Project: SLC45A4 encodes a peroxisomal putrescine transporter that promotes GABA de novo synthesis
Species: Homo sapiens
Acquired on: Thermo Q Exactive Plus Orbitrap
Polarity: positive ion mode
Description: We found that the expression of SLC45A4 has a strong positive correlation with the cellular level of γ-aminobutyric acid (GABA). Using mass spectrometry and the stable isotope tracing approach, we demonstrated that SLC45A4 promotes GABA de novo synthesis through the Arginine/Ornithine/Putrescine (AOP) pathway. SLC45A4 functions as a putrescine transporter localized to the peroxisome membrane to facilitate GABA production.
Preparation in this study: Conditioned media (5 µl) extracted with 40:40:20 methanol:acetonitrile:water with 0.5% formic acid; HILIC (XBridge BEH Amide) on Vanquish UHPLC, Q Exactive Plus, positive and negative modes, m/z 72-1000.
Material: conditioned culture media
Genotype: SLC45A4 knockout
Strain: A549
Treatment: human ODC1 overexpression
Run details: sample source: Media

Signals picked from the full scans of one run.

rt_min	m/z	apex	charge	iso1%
10.00	235.154	3.8e4	-	-
10.00	242.078	1.9e5	-	-
10.00	254.005	1.6e5	-	-
10.00	233.079	9.0e4	-	-
10.00	354.264	4.0e4	-	-
10.00	112.112	3.9e4	-	-
10.00	503.330	3.8e4	-	-
10.01	107.967	7.9e4	-	-
10.06	106.050	3.9e4	-	-
10.06	155.076	3.7e4	-	-
10.07	650.396	3.7e4	-	-
10.07	249.050	1.3e5	-	-
10.08	385.090	8.3e4	-	-
10.08	253.044	6.4e4	-	-
10.08	402.117	3.8e4	-	-
10.09	263.013	7.6e4	-	-
10.09	301.056	4.1e4	-	-
10.09	232.023	6.7e4	-	-
10.11	213.160	3.9e4	-	-
10.12	98.061	3.8e4	-	-
10.15	195.155	1.1e5	-	-
10.17	220.044	4.1e4	-	-
10.17	385.210	3.8e4	-	-
10.19	267.120	3.7e4	-	-
10.20	230.989	1.1e5	-	-
10.22	240.884	4.1e4	-	-
10.23	309.217	3.9e4	-	-
10.26	208.935	4.6e4	-	-
10.26	214.984	4.2e4	-	-
10.28	481.317	4.3e4	-	-
10.29	105.043	4.8e4	-	-
10.29	245.099	3.8e4	-	-
10.30	133.983	3.7e4	-	-
10.32	186.995	4.0e4	-	-
10.34	460.276	4.0e4	-	-
10.38	163.983	4.6e4	-	-
10.40	175.001	4.2e4	-	-
10.40	182.978	1.7e5	-	-
10.42	224.164	4.3e4	-	-
10.43	205.143	3.9e4	-	-
10.44	247.034	9.3e4	-	-
10.47	564.359	3.9e4	-	-
10.47	227.175	3.7e4	-	-
10.48	240.884	3.9e4	-	-
10.51	200.005	4.3e4	-	-
10.51	628.383	3.8e4	-	-
10.59	584.356	3.7e4	-	-
10.63	540.330	4.2e4	-	-
10.65	192.138	3.7e4	-	-
10.66	112.112	4.2e4	-	-
10.66	226.165	3.7e4	-	-
10.67	98.061	3.9e4	-	-
10.67	160.062	4.8e4	-	-
10.67	268.176	4.2e4	-	-
10.67	323.197	3.9e4	-	-
10.68	628.382	4.5e4	-	-
10.69	205.143	4.8e4	-	-
10.69	404.249	4.0e4	-	-
10.69	82.053	3.9e4	-	-
10.69	298.150	3.9e4	-	-
10.70	584.356	4.4e4	-	-
10.70	151.087	4.0e4	-	-
10.70	252.189	4.8e4	-	-
10.70	120.102	3.9e4	-	-
10.71	259.116	5.9e4	-	-
10.71	301.088	5.2e4	-	-
10.71	650.396	4.1e4	-	-
10.71	503.330	3.9e4	-	-
10.71	399.178	6.9e4	-	-
10.71	89.048	4.0e4	-	-
10.71	222.149	3.7e4	-	-
10.72	157.083	4.3e4	-	-
10.72	213.160	3.8e4	-	-
10.73	219.095	5.0e4	-	-
10.73	167.118	5.0e4	-	-
10.73	207.124	3.9e4	-	-
10.74	182.145	5.0e4	-	-
10.75	181.216	8.5e4	-	-
10.77	176.116	5.8e4	-	-
10.77	198.113	4.2e4	-	-
10.79	197.101	1.1e5	-	-
10.79	460.276	4.4e4	-	-
10.79	146.165	4.1e4	-	-
10.79	183.143	1.4e5	-	-
10.79	401.207	1.0e5	-	-
10.79	293.116	4.7e4	-	-
10.79	133.112	4.1e4	-	-
10.81	248.170	4.2e4	-	-
10.81	235.154	4.0e4	-	-
10.81	503.330	3.9e4	-	-
10.81	98.061	3.7e4	-	-
10.81	134.118	3.7e4	-	-
10.82	164.113	9.7e4	-	-
10.82	361.271	5.6e4	-	-
10.82	328.212	3.9e4	-	-
10.82	129.114	7.1e4	-	-
10.82	318.264	3.9e4	-	-
10.82	210.113	3.7e4	-	-
10.83	89.090	5.8e4	-	-
10.83	177.108	5.2e4	-	-
10.83	132.066	3.7e4	-	-
10.85	120.095	3.8e4	-	-
10.85	303.046	1.2e5	-	-
10.85	202.118	5.4e4	-	-
10.86	133.099	1.3e5	-	-
10.86	150.125	1.7e5	-	-
10.87	146.092	7.3e4	-	-
10.87	160.097	4.0e4	-	-
10.87	131.111	9.5e4	-	-
10.87	185.165	4.0e4	-	-
10.89	256.154	4.0e4	-	-
10.90	153.125	1.7e5	-	-
10.90	112.087	9.0e4	-	-
10.90	628.383	4.8e4	-	-
10.90	155.076	3.9e4	-	-
10.90	266.160	3.7e4	-	-
10.90	131.057	3.7e4	-	-
10.90	179.124	1.9e5	-	-
10.90	136.111	7.6e4	-	-
10.90	564.359	4.6e4	-	-
10.90	257.933	4.4e4	-	-
10.90	131.101	4.3e4	-	-
10.90	197.128	3.9e4	-	-
10.91	215.125	7.0e4	-	-
10.91	340.144	4.2e4	-	-
10.91	235.154	3.8e4	-	-
10.91	213.160	3.8e4	-	-
10.91	157.050	4.8e4	-	-
10.91	310.222	4.0e4	-	-
10.91	540.330	3.9e4	-	-
10.91	354.264	3.7e4	-	-
10.92	296.170	4.7e4	-	-
10.93	343.039	6.1e4	-	-
10.93	191.091	4.2e4	-	-
10.93	244.263	4.0e4	-	-
10.93	227.175	3.8e4	-	-
10.93	198.113	4.1e4	-	-
10.93	222.149	3.8e4	-	-
10.95	180.108	8.8e4	-	-
10.95	205.143	4.3e4	-	-
10.95	370.244	3.9e4	-	-
10.95	259.105	3.8e4	-	-
10.95	138.066	3.7e4	-	-
10.95	301.098	6.8e4	-	-
10.95	157.170	4.5e4	-	-
10.96	200.201	3.9e4	-	-
10.98	335.181	5.6e4	-	-
10.98	256.155	4.1e4	-	-
10.98	268.176	3.7e4	-	-
10.98	404.249	3.8e4	-	-
10.99	207.159	5.6e4	-	-
11.00	230.139	4.1e4	-	-
11.01	213.160	3.8e4	-	-
11.01	188.092	3.7e4	-	-
11.01	278.211	4.0e4	-	-
11.01	203.092	3.9e4	-	-
11.02	481.317	5.0e4	-	-
11.02	259.105	4.3e4	-	-
11.04	138.066	3.8e4	-	-
11.04	183.113	3.7e4	-	-
11.04	305.159	3.9e4	-	-
11.05	197.128	3.7e4	-	-
11.05	282.118	4.6e4	-	-
11.05	198.113	3.9e4	-	-
11.06	84.056	4.0e4	-	-
11.08	207.017	3.7e4	-	-
11.10	112.112	4.3e4	-	-
11.10	183.076	3.7e4	-	-
11.10	186.996	3.7e4	-	-
11.11	226.165	3.7e4	-	-
11.11	131.057	3.8e4	-	-
11.12	420.279	6.4e4	-	-
11.12	224.186	5.1e4	-	-
11.12	309.217	4.1e4	-	-
11.12	402.117	3.8e4	-	-
11.12	241.050	3.8e4	-	-
11.13	240.180	4.6e4	-	-
11.13	584.356	4.4e4	-	-
11.14	202.994	4.9e4	-	-
11.14	124.097	3.8e4	-	-
11.15	235.154	3.8e4	-	-
11.17	540.330	4.0e4	-	-
11.19	564.359	4.8e4	-	-
11.19	328.212	4.1e4	-	-
11.20	222.149	3.8e4	-	-
11.23	540.330	4.0e4	-	-
11.24	198.113	3.7e4	-	-
11.24	244.263	3.7e4	-	-
11.25	230.139	4.1e4	-	-
11.26	121.124	1.7e5	-	-
11.26	120.104	5.1e4	-	-
11.27	138.129	1.7e5	-	-
11.27	393.298	6.4e4	-	-
11.28	140.141	6.4e4	-	-
11.28	160.097	3.8e4	-	-
11.28	121.102	7.4e4	-	-
11.28	200.005	5.8e4	-	-
11.28	650.396	4.3e4	-	-
11.28	198.185	3.9e4	-	-
11.28	114.067	3.7e4	-	-
11.29	175.001	7.4e4	-	-
11.29	481.317	4.5e4	-	-
11.29	310.222	4.4e4	-	-
11.30	298.150	5.3e4	-	-
11.30	302.196	3.7e4	-	-
11.31	194.147	5.0e4	-	-
11.31	157.974	3.9e4	-	-
11.31	98.061	3.8e4	-	-
11.32	120.104	4.7e4	-	-
11.32	214.984	4.0e4	-	-
11.32	271.079	3.8e4	-	-
11.33	174.149	4.3e4	-	-
11.34	584.356	4.1e4	-	-
11.34	151.087	3.7e4	-	-
11.36	140.138	8.1e4	-	-
11.36	157.083	4.0e4	-	-
11.36	155.076	3.9e4	-	-
11.36	143.082	3.8e4	-	-
11.36	123.112	3.7e4	-	-
11.38	213.160	3.7e4	-	-
11.41	120.104	5.0e4	-	-
11.41	76.103	5.5e4	-	-
11.44	338.108	4.3e4	-	-
11.47	354.264	3.8e4	-	-
11.50	91.114	3.9e4	-	-
11.51	385.209	3.8e4	-	-
11.53	148.116	1.0e5	-	-
11.53	169.094	5.5e4	-	-
11.53	120.104	4.3e4	-	-
11.53	84.056	3.9e4	-	-
11.54	134.118	3.7e4	-	-
11.56	278.211	3.7e4	-	-
11.56	153.103	5.3e4	-	-
11.56	124.097	3.9e4	-	-
11.57	191.077	6.2e4	-	-
11.57	213.160	3.9e4	-	-
11.59	540.330	3.9e4	-	-
11.62	244.263	4.2e4	-	-
11.65	191.091	4.4e4	-	-
11.65	650.396	4.3e4	-	-
11.65	460.276	3.7e4	-	-
11.66	128.071	8.6e4	-	-
11.70	160.097	3.8e4	-	-
11.71	117.030	3.8e4	-	-
11.72	99.092	7.6e4	-	-
11.74	207.018	3.7e4	-	-
11.75	207.123	3.8e4	-	-
11.76	197.128	4.0e4	-	-
11.76	402.117	3.9e4	-	-
11.86	213.160	3.7e4	-	-
11.92	198.113	3.8e4	-	-
11.93	240.131	4.3e4	-	-
11.93	205.143	4.0e4	-	-
11.93	167.107	3.8e4	-	-
11.93	150.113	3.8e4	-	-
11.94	206.129	3.8e4	-	-
11.95	198.185	3.8e4	-	-
11.95	220.044	4.0e4	-	-
11.97	214.984	4.6e4	-	-
11.97	248.170	3.9e4	-	-
12.01	328.212	3.9e4	-	-
12.03	179.118	3.8e4	-	-
12.04	184.073	1.1e5	-	-
12.04	197.968	6.0e4	-	-
12.07	155.076	3.7e4	-	-
12.09	163.983	4.1e4	-	-
12.10	337.899	5.8e4	-	-
12.10	160.062	4.3e4	-	-
12.12	301.056	3.8e4	-	-
12.14	243.064	3.8e4	-	-
12.15	310.222	3.8e4	-	-
12.15	220.044	4.0e4	-	-
12.17	208.935	4.5e4	-	-
12.18	628.382	4.0e4	-	-
12.19	540.330	3.8e4	-	-
12.20	222.149	3.8e4	-	-
12.23	244.264	4.1e4	-	-
12.25	240.131	3.7e4	-	-
12.31	209.173	3.8e4	-	-
12.31	402.117	3.7e4	-	-
12.35	309.217	5.0e4	-	-
12.35	183.113	3.8e4	-	-
12.35	200.201	3.9e4	-	-
12.40	268.176	4.0e4	-	-
12.40	114.067	3.8e4	-	-
12.47	503.330	4.0e4	-	-
12.47	724.468	3.7e4	-	-
12.47	113.054	3.7e4	-	-
12.47	564.360	4.7e4	-	-
12.47	540.330	4.6e4	-	-
12.47	370.244	4.1e4	-	-
12.47	446.260	3.7e4	-	-
12.48	153.103	4.1e4	-	-
12.49	172.058	6.5e4	-	-
12.49	584.356	4.9e4	-	-
12.49	650.396	4.6e4	-	-
12.53	628.383	4.4e4	-	-
12.53	226.165	3.8e4	-	-
12.55	131.056	3.8e4	-	-
12.56	94.066	3.8e4	-	-
12.56	156.949	8.3e4	-	-
12.56	198.113	4.3e4	-	-
12.56	429.275	4.2e4	-	-
12.58	370.244	3.7e4	-	-
12.59	451.288	4.0e4	-	-
12.61	213.160	3.8e4	-	-
12.61	354.264	3.7e4	-	-
12.62	205.033	4.8e4	-	-
12.62	155.076	3.7e4	-	-
12.64	231.084	7.2e4	-	-
12.64	248.170	4.2e4	-	-
12.64	317.209	4.2e4	-	-
12.64	167.107	3.9e4	-	-
12.65	262.907	3.8e4	-	-
12.65	481.317	5.6e4	-	-
12.67	245.099	4.1e4	-	-
12.68	114.067	3.7e4	-	-
12.70	628.382	3.9e4	-	-
12.70	128.107	3.7e4	-	-
12.71	115.123	4.8e4	-	-
12.71	157.083	4.1e4	-	-
12.71	451.288	4.1e4	-	-
12.71	188.092	4.0e4	-	-
12.71	185.165	4.0e4	-	-
12.71	173.078	1.9e5	-	-
12.71	177.038	5.4e4	-	-
12.73	724.469	3.8e4	-	-
12.73	282.866	3.8e4	-	-
12.73	473.301	3.7e4	-	-
12.74	112.112	4.4e4	-	-
12.74	220.044	4.3e4	-	-
12.74	222.055	4.6e4	-	-
12.74	280.954	3.8e4	-	-
12.75	206.129	4.7e4	-	-
12.78	256.154	3.9e4	-	-
12.80	176.139	1.9e5	-	-
12.81	208.935	3.9e4	-	-
12.82	370.244	4.1e4	-	-
12.83	120.066	4.1e4	-	-
12.83	262.982	5.3e4	-	-
12.83	112.076	4.0e4	-	-
12.85	143.082	3.7e4	-	-
12.86	446.260	3.8e4	-	-
12.86	227.128	3.7e4	-	-
12.86	222.005	8.4e4	-	-
12.87	146.165	6.8e4	-	-
12.87	227.175	3.7e4	-	-
12.88	503.330	4.3e4	-	-
12.88	226.165	3.9e4	-	-
12.89	203.223	4.9e4	-	-
12.89	327.201	4.1e4	-	-
12.90	233.100	7.0e4	-	-
12.90	134.118	4.6e4	-	-
12.90	584.356	4.2e4	-	-
12.91	200.023	1.1e5	-	-
12.91	219.110	8.9e4	-	-
12.91	252.171	5.6e4	-	-
12.91	141.102	4.8e4	-	-
12.92	76.076	4.1e4	-	-
12.94	371.252	4.1e4	-	-
12.95	241.050	6.4e4	-	-
12.95	186.995	6.2e4	-	-
12.95	182.139	4.1e4	-	-
12.97	187.058	1.9e5	-	-
12.97	94.066	3.7e4	-	-
13.00	167.049	6.5e4	-	-
13.00	244.166	5.1e4	-	-
13.00	173.129	4.9e4	-	-
13.00	184.046	4.7e4	-	-
13.00	155.076	3.8e4	-	-
13.02	111.017	4.4e4	-	-
13.02	150.113	4.4e4	-	-
13.03	166.052	4.6e4	-	-
13.03	564.359	4.3e4	-	-
13.03	133.983	4.3e4	-	-
13.04	184.889	6.8e4	-	-
13.04	158.922	3.9e4	-	-
13.04	119.086	5.5e4	-	-
13.06	247.004	5.4e4	-	-
13.06	240.108	4.2e4	-	-
13.06	151.087	4.0e4	-	-
13.06	205.107	3.7e4	-	-
13.07	209.078	3.7e4	-	-
13.07	342.176	4.0e4	-	-
13.09	87.067	8.3e4	-	-
13.09	157.170	5.2e4	-	-
13.09	200.989	5.9e4	-	-
13.09	142.086	4.4e4	-	-
13.10	158.067	5.0e4	-	-
13.10	206.027	4.1e4	-	-
13.10	245.099	3.9e4	-	-
13.10	147.065	3.7e4	-	-
13.10	146.092	4.8e4	-	-
13.11	183.113	4.0e4	-	-
13.11	169.086	3.9e4	-	-
13.12	227.176	4.1e4	-	-
13.12	215.053	4.0e4	-	-
13.13	131.056	4.3e4	-	-
13.13	166.098	3.9e4	-	-
13.13	328.212	4.0e4	-	-
